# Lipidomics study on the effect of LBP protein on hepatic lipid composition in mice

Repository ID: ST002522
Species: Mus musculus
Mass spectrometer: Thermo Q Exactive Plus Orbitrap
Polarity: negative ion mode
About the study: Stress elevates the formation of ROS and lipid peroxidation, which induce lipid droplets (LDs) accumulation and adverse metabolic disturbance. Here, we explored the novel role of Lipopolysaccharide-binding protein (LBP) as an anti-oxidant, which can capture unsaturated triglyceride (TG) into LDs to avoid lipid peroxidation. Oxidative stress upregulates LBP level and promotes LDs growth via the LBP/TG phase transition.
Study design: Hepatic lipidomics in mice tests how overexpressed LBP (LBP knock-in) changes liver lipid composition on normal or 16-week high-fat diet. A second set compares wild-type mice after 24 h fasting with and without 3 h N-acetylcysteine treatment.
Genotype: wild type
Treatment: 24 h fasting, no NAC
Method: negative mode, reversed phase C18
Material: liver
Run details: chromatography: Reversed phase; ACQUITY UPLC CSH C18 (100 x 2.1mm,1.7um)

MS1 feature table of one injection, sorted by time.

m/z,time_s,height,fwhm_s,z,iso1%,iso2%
1738.3411,714,2.9e5,6,1,105,-
656.5151,714,2.2e5,8,-,-,-
987.6328,714,1.8e5,7,-,-,-
858.8036,714,1.8e5,6,-,-,-
704.5594,714,1.7e5,14,-,-,-
941.6396,714,1.5e5,7,1,84,-
971.6571,714,1.2e5,7,1,59,-
1000.2128,714,1.1e5,13,-,-,-
874.6656,715,3.3e5,10,1,38,-
944.7046,715,2.1e5,7,-,-,-
301.2186,715,1.6e5,7,-,-,-
301.2268,715,1.1e5,8,-,-,-
726.6258,717,8.1e5,7,1,47,-
840.6574,717,2.3e5,8,-,-,-
1712.3219,717,1.3e5,10,1,123,-
936.6720,717,8.2e4,10,1,94,-
208.1657,718,8.1e5,7,-,-,-
730.5756,718,7.4e5,7,1,38,10
863.6860,718,7.1e5,5,1,69,-
207.9213,718,7.0e5,7,2,16,-
208.1721,718,3.6e5,7,-,-,-
732.5478,718,3.2e5,7,-,-,-
886.6534,718,2.2e5,10,-,-,-
679.5090,718,2.1e5,6,-,-,-
1018.5949,718,1.3e5,7,-,-,-
261.1342,718,1.1e5,107,-,-,-
706.5983,718,1.1e5,13,-,-,-
225.1128,718,1.1e5,88,-,-,-
999.7119,718,1.0e5,13,-,-,-
277.1444,718,1.0e5,25,-,-,-
480.3099,718,9.5e4,12,-,-,-
976.5855,718,9.5e4,11,1,73,-
744.5524,718,9.0e4,18,-,-,-
239.1286,718,8.3e4,57,-,-,-
1394.0436,718,7.4e4,10,-,-,-
255.1600,718,5.7e4,70,-,-,-
639.5218,719,9.2e5,6,1,40,-
821.6322,719,8.8e5,11,1,50,34
700.6091,719,6.6e5,6,1,42,14
806.6068,719,5.0e5,8,1,61,-
236.1051,719,3.3e5,24,-,-,-
582.5111,719,2.9e5,14,1,45,-
221.1544,719,2.7e5,21,-,-,-
1686.3060,719,2.0e5,6,1,81,-
961.6180,719,2.0e5,7,-,-,-
986.7023,719,1.7e5,7,2,75,-
915.6269,719,1.7e5,18,-,-,-
693.4403,719,1.4e5,4,-,-,-
945.6409,719,1.3e5,6,-,-,-
220.1464,719,1.2e5,14,-,-,-
890.6943,719,1.2e5,4,-,-,-
377.2727,719,9.8e4,32,-,-,-
341.2696,719,9.5e4,138,-,-,-
243.1963,719,9.2e4,95,-,-,-
481.3320,719,8.2e4,17,-,-,-
257.1757,719,6.9e4,64,-,-,-
270.2155,719,5.8e4,42,-,-,-
1103.7336,721,2.4e5,6,1,86,-
816.5933,721,1.7e5,6,-,-,-
870.6683,721,1.6e5,7,-,-,-
846.6030,721,1.2e5,6,-,-,-
848.5771,721,9.7e4,8,-,-,-
784.5858,721,9.2e4,6,-,-,-
788.5231,721,7.5e4,36,-,-,-
910.6556,722,3.3e5,8,1,69,-
715.5730,722,2.2e5,10,1,60,-
792.5921,722,1.8e5,6,-,-,-
883.6916,722,1.6e5,7,1,62,-
740.5229,722,1.0e5,33,-,-,-
208.0645,724,6.4e5,18,-,-,-
655.5083,724,5.3e5,7,1,51,-
844.6524,724,4.3e5,8,1,63,-
1129.7473,724,1.3e5,10,-,-,-
1340.0667,724,1.1e5,4,1,85,-
737.5380,724,8.8e4,5,-,-,-
387.1144,724,6.9e4,17,-,-,-
221.0815,724,6.1e4,100,-,-,-
265.1478,725,9.9e5,19,1,11,-
626.5736,725,5.2e5,5,1,33,-
1055.7340,725,2.3e5,8,1,71,29
1207.8054,725,1.7e5,5,1,74,-
719.4560,725,1.5e5,15,-,-,-
751.5798,725,1.5e5,5,-,-,-
596.5628,725,1.3e5,5,-,-,-
797.4114,725,1.2e5,11,-,-,-
720.4609,725,1.1e5,13,-,-,-
812.5393,725,9.9e4,51,-,-,-
1312.0706,725,7.8e4,5,-,-,-
796.4138,725,7.5e4,11,-,-,-
241.1442,725,5.9e4,10,-,-,-
889.6185,726,1.0e5,17,1,60,-
916.6345,726,1.0e5,22,1,53,-
764.4551,726,8.9e4,14,-,-,-
750.5818,726,8.8e4,7,-,-,-
702.5720,726,6.8e4,5,-,-,-
967.6352,728,3.9e5,15,-,-,-
993.6518,728,2.9e5,10,1,58,17
1048.7385,728,1.2e5,5,1,91,-
1035.6232,728,1.1e5,11,1,55,-
837.6105,728,7.0e4,5,-,-,-
912.6718,729,1.7e5,7,-,-,-
1061.6392,729,9.9e4,12,1,73,-
764.6057,729,7.5e4,8,-,-,-
696.6152,730,8.1e5,7,1,47,-
686.5859,730,2.2e5,6,1,50,34
1209.7309,730,1.5e5,18,1,61,-
495.4784,730,1.2e5,6,-,-,-
777.5310,730,9.0e4,14,-,-,-
361.1633,730,8.7e4,13,-,-,-
713.6054,730,6.3e4,6,-,-,-
735.5596,732,8.4e5,7,1,42,9
743.6079,732,7.4e5,7,1,45,-
248.9611,732,2.9e5,15,-,-,-
316.9477,732,2.2e5,23,-,-,-
824.5794,732,1.9e5,6,-,-,-
726.5824,732,1.2e5,6,-,-,-
367.9064,732,1.1e5,14,-,-,-
750.6247,732,6.4e4,6,-,-,-
276.0520,732,6.0e4,11,-,-,-
746.5710,733,9.7e5,6,1,45,-
778.5667,733,8.3e5,8,1,56,-
618.5831,733,7.3e5,6,1,36,-
1189.7649,733,6.2e5,42,1,67,-
703.5997,733,5.7e5,7,1,58,-
840.5737,733,5.3e5,7,1,50,-
708.6154,733,5.1e5,6,1,49,-
886.6549,733,4.1e5,7,1,61,-
670.5988,733,2.9e5,7,1,40,-
908.5626,733,2.1e5,8,-,-,-
706.5990,733,1.5e5,8,-,-,-
452.9227,733,1.2e5,18,-,-,-
242.9432,733,1.2e5,8,-,-,-
700.5081,733,1.2e5,6,1,67,-
378.9184,733,1.1e5,11,-,-,-
814.5575,733,1.0e5,7,-,-,-
912.7664,733,9.7e4,6,-,-,-
1212.7519,733,9.4e4,26,-,-,-
694.5984,733,8.8e4,7,-,-,-
976.5499,733,8.6e4,6,-,-,-
520.9099,733,8.3e4,15,-,-,-
689.5884,733,8.3e4,7,-,-,-
870.5488,733,7.3e4,57,-,-,-
527.4470,735,9.8e5,6,1,39,-
592.5678,735,9.7e5,6,1,37,-
798.6023,735,6.1e5,8,1,43,-
1024.7381,735,5.4e5,7,1,65,17
674.4911,735,2.5e5,4,1,47,-
886.7510,735,1.8e5,5,-,-,-
384.9354,735,1.4e5,18,-,-,-
1164.7547,735,1.4e5,23,-,-,-
1207.7173,735,1.3e5,28,1,67,-
1018.7421,735,1.2e5,6,-,-,-
698.5865,735,9.3e4,10,1,65,-
310.9308,735,8.1e4,17,-,-,-
211.1334,735,8.1e4,80,-,-,-
866.5895,735,6.8e4,7,-,-,-
435.8935,735,6.6e4,15,-,-,-
838.5586,735,5.9e4,18,-,-,-
846.6433,736,7.0e5,5,-,-,-
1031.7331,736,3.0e5,5,1,55,-
848.6124,736,2.0e5,7,-,-,-
720.4804,736,1.8e5,5,-,-,-
893.6843,736,1.5e5,5,-,-,-
1216.7847,736,1.3e5,21,-,-,-
223.1336,736,8.4e4,178,-,-,-
871.6599,737,6.5e5,7,1,50,-
990.6485,737,3.7e5,5,1,45,-
808.6669,737,2.8e5,7,1,64,-
968.6490,737,2.6e5,7,1,81,-
213.6684,737,1.7e5,5,-,-,-
213.9193,737,9.5e4,5,-,-,-
1079.7342,737,7.4e4,8,-,-,-
927.6781,739,2.8e5,8,1,46,-
992.7275,739,1.9e5,6,1,56,-
1163.7504,739,1.6e5,29,-,-,-
822.6010,740,7.0e5,7,1,68,18
732.6158,740,3.4e5,5,1,43,-
734.6302,740,2.9e5,7,1,42,-
716.6006,740,2.8e5,7,1,43,60
938.7841,740,2.2e5,7,1,85,-
772.5127,740,2.0e5,7,-,-,-
724.5264,740,1.6e5,7,1,51,101
807.6122,740,1.4e5,7,-,-,-
792.5920,740,1.4e5,7,-,-,-
784.6133,740,1.4e5,7,1,53,-
720.6147,740,1.3e5,8,-,-,-
785.5272,740,1.2e5,5,1,74,42
728.6322,740,1.2e5,8,-,-,-
789.5218,740,1.2e5,7,-,-,-
301.2171,740,1.1e5,26,-,-,-
910.7537,740,1.0e5,7,-,-,-
776.6412,740,9.7e4,4,-,-,-
257.9389,740,8.3e4,99,-,-,-
923.5825,740,7.6e4,11,-,-,-
230.0203,740,6.9e4,25,-,-,-
742.6175,740,6.5e4,11,-,-,-
782.6503,742,4.1e5,7,1,69,-
964.6320,742,3.5e5,7,1,55,-
207.1643,742,2.2e5,5,-,-,-
942.6343,742,2.1e5,7,1,73,-
867.6683,742,1.3e5,7,-,-,-
207.4155,742,1.2e5,7,-,-,-
879.5944,742,6.4e4,33,-,-,-
307.0359,742,6.0e4,32,-,-,-
1215.7812,743,2.2e5,28,-,-,-
700.6099,743,1.3e5,5,1,39,76
886.6129,743,8.9e4,5,-,-,-
221.1179,743,7.8e4,169,-,-,-
920.6757,743,7.4e4,8,-,-,-
806.4980,743,7.1e4,42,-,-,-
223.0972,743,6.7e4,75,-,-,-
257.1756,743,6.6e4,54,-,-,-
715.6032,743,6.2e4,15,-,-,-
1159.7196,743,6.2e4,32,-,-,-
703.5996,744,4.8e5,7,1,60,-
618.5834,744,4.3e5,5,1,49,-
642.5511,744,2.5e5,5,1,50,-
901.6625,744,2.5e5,7,1,51,-
1191.7724,744,1.6e5,30,-,-,-
912.7668,744,1.0e5,10,-,-,-
232.9314,744,8.0e4,69,-,-,-
801.5200,744,8.0e4,10,-,-,-
209.0815,744,6.8e4,39,-,-,-
1217.7878,744,6.7e4,18,-,-,-
723.5945,746,1.3e5,4,-,-,-
831.5925,746,1.2e5,19,-,-,-
755.5146,746,9.4e4,12,-,-,-
209.1179,746,6.1e4,74,-,-,-
610.5418,746,5.9e4,18,-,-,-
939.6797,747,2.4e5,6,1,65,-
1072.7141,747,2.3e5,4,-,-,-
735.5585,747,2.2e5,7,-,-,-
856.6221,748,2.7e5,7,1,59,22
1037.7592,748,1.0e5,6,-,-,-
1055.7322,750,2.4e5,10,1,76,41
945.6909,750,1.0e5,8,1,82,-
1646.3518,751,7.3e5,7,1,100,50
211.4189,751,7.0e5,7,2,15,-
835.6482,751,5.7e5,8,1,48,41
686.5772,751,4.9e5,7,1,47,-
211.6697,751,3.6e5,7,-,-,-
211.4254,751,3.0e5,7,-,-,-
862.6645,751,2.1e5,10,1,51,23
211.6761,751,1.6e5,7,-,-,-
975.6354,751,1.5e5,8,1,43,-
1032.6118,751,1.2e5,8,1,54,-
990.5997,751,8.4e4,8,1,67,-
1782.3256,751,6.5e4,5,1,96,-
747.5625,751,5.8e4,12,-,-,-
993.6089,751,5.8e4,5,-,-,-
831.6088,752,3.1e5,7,1,48,-
697.5433,752,2.7e5,5,1,39,-
1714.3386,752,2.5e5,7,1,82,51
1081.7445,752,2.1e5,10,1,71,25
714.6249,752,1.9e5,7,1,48,33
929.6395,752,1.6e5,10,1,79,21
959.6550,752,9.9e4,8,1,76,42
997.6249,752,7.0e4,10,-,-,-
1043.6224,752,7.0e4,10,-,-,-
696.5479,752,6.2e4,5,-,-,-
241.1442,752,6.0e4,15,-,-,-
924.6712,752,5.9e4,8,-,-,-
981.6516,754,8.0e5,12,1,49,17
806.6092,754,5.3e5,7,1,44,23
708.6173,754,2.0e5,5,1,73,-
1000.7399,754,1.9e5,5,1,56,-
903.6355,754,1.8e5,12,1,54,39
698.6303,754,1.0e5,6,-,-,-
971.6238,754,8.5e4,14,1,59,44
377.2727,754,8.4e4,20,-,-,-
998.6371,754,7.2e4,10,-,-,-
338.1973,754,6.2e4,71,-,-,-
1221.8202,755,3.5e5,7,1,70,27
1049.6384,755,2.9e5,14,1,52,20
723.5594,755,2.2e5,6,-,-,-
229.0252,755,8.0e4,75,-,-,-
667.6084,757,2.7e5,7,-,-,-
820.6446,757,2.4e5,11,1,44,-
1117.6268,757,1.1e5,17,1,57,-
1026.7560,757,7.7e4,8,-,-,-
922.6943,758,1.2e5,9,1,54,-
656.5767,758,1.0e5,7,-,-,-
630.5609,760,3.6e5,6,1,36,30
708.5755,760,2.6e5,6,-,-,-
657.5806,760,2.2e5,7,1,43,-
754.5668,760,1.6e5,6,1,53,-
637.5898,760,1.6e5,7,-,-,-
856.6880,761,1.5e5,7,-,-,-
783.5935,761,8.7e4,7,-,-,-
744.5526,761,7.2e4,6,-,-,-
875.6867,761,6.1e4,17,-,-,-
778.6185,762,9.8e5,6,1,48,13
824.6091,762,6.9e5,6,1,64,19
727.6213,762,6.1e5,6,1,41,-
843.6773,762,3.7e5,7,-,-,-
896.6771,762,2.5e5,7,1,64,-
1180.7941,762,2.1e5,6,1,53,-
664.6256,762,1.8e5,6,-,-,-
749.6411,762,1.7e5,6,-,-,-
890.6947,762,1.1e5,6,1,67,-
808.6241,764,4.8e5,7,1,52,19
830.6729,764,2.7e5,7,-,-,-
722.6308,764,1.5e5,6,-,-,-
760.6094,764,1.1e5,8,1,44,-
755.5145,764,9.9e4,8,-,-,-
773.6129,764,8.8e4,7,-,-,-
786.6029,764,7.4e4,14,1,55,-
761.5756,764,7.1e4,6,-,-,-
1207.7181,764,6.7e4,25,-,-,-
674.5867,765,5.3e5,7,1,47,39
752.6029,765,5.2e5,7,1,38,-
717.6147,765,5.0e5,7,1,49,18
632.5990,765,4.2e5,6,1,43,-
798.5933,765,3.7e5,7,1,58,26
757.6261,765,2.2e5,6,1,46,-
760.5111,765,1.7e5,7,1,49,-
712.5250,765,1.7e5,7,1,50,-
790.5881,765,1.5e5,6,1,43,-
723.5596,765,1.4e5,7,-,-,-
723.6320,765,1.3e5,7,-,-,-
976.7385,765,1.2e5,7,1,45,-
962.6873,765,1.1e5,7,1,50,-
638.6099,765,9.8e4,4,-,-,-
777.5220,765,8.8e4,6,-,-,-
801.5193,765,8.3e4,6,-,-,-
716.6309,765,7.7e4,6,-,-,-
1479.9535,765,5.9e4,14,1,72,-
900.6660,765,5.8e4,7,1,90,-
1031.7335,767,1.6e5,6,1,58,-
706.5990,767,8.1e4,10,-,-,-
832.6224,768,3.3e5,7,1,55,-
1057.7495,768,1.4e5,8,1,62,-
299.9189,768,1.0e5,30,-,-,-
1165.7646,768,9.0e4,26,-,-,-
730.5761,768,8.1e4,6,-,-,-
435.8940,768,5.8e4,21,-,-,-
756.5915,769,4.1e5,11,1,39,-
606.5837,769,3.3e5,6,1,46,-
868.6892,769,1.9e5,7,1,54,-
734.4962,769,1.8e5,6,-,-,-
688.5081,769,1.6e5,6,-,-,-
686.5102,769,1.4e5,6,-,-,-
764.5736,769,1.1e5,7,1,64,-
900.7670,769,9.6e4,6,-,-,-
751.5061,769,7.9e4,6,-,-,-
520.9100,769,7.9e4,21,-,-,-
898.6882,769,7.3e4,15,-,-,-
732.6163,769,7.0e4,14,-,-,-
698.5865,769,6.8e4,8,-,-,-
1000.7379,771,2.6e5,7,1,83,25
714.5089,771,6.4e4,7,-,-,-
704.6211,772,8.9e5,6,1,52,14
806.6078,772,5.5e5,7,1,49,-
640.5894,772,2.9e5,7,1,44,-
694.5943,772,2.2e5,7,-,-,-
772.6114,772,1.2e5,10,-,-,-
721.6135,772,1.1e5,13,-,-,-
818.5987,772,8.4e4,6,-,-,-
1131.6426,772,8.4e4,10,1,80,-
874.6996,774,9.1e5,6,1,49,15
708.6156,774,2.4e5,17,-,-,-
978.6482,774,1.8e5,6,1,54,-
796.6662,774,1.8e5,6,-,-,-
888.6715,774,1.7e5,14,1,67,-
956.6523,774,1.7e5,7,1,68,-
527.4472,774,1.4e5,6,-,-,-
942.6874,774,1.1e5,6,-,-,-
210.6683,774,9.6e4,6,-,-,-
864.6676,774,9.2e4,8,-,-,-
881.6839,774,7.9e4,7,1,64,-
1044.7620,774,7.4e4,7,-,-,-
714.6256,775,1.6e5,7,1,37,-
873.6778,775,6.8e4,6,-,-,-
717.6153,776,5.9e5,7,1,50,-
632.5991,776,4.2e5,7,1,50,-
1026.7538,776,2.6e5,10,1,75,32
726.6265,776,1.8e5,7,-,-,-
712.5251,776,1.4e5,8,1,42,-
722.6307,776,1.4e5,6,-,-,-
915.6806,776,1.2e5,8,1,76,-
926.7826,776,1.1e5,7,-,-,-
265.1478,778,8.8e5,7,1,12,-
1086.7295,778,7.8e5,6,1,53,-
671.5772,778,7.8e5,7,1,23,-
885.7075,778,6.7e5,6,1,53,12
248.9611,778,3.1e5,7,-,-,-
1007.7336,778,3.1e5,8,1,45,-
316.9477,778,2.3e5,24,-,-,-
682.5959,778,2.3e5,20,1,63,-
720.6152,778,1.8e5,7,-,-,-
862.6548,778,1.7e5,7,1,58,-
452.9227,778,1.4e5,6,-,-,-
384.9352,778,1.3e5,22,-,-,-
378.9183,778,9.8e4,6,-,-,-
732.5898,778,9.1e4,8,-,-,-
367.9064,778,8.5e4,27,-,-,-
242.9432,778,8.3e4,8,-,-,-
953.6933,778,7.6e4,6,-,-,-
768.5470,778,7.4e4,8,-,-,-
684.5468,779,4.1e5,7,-,-,-
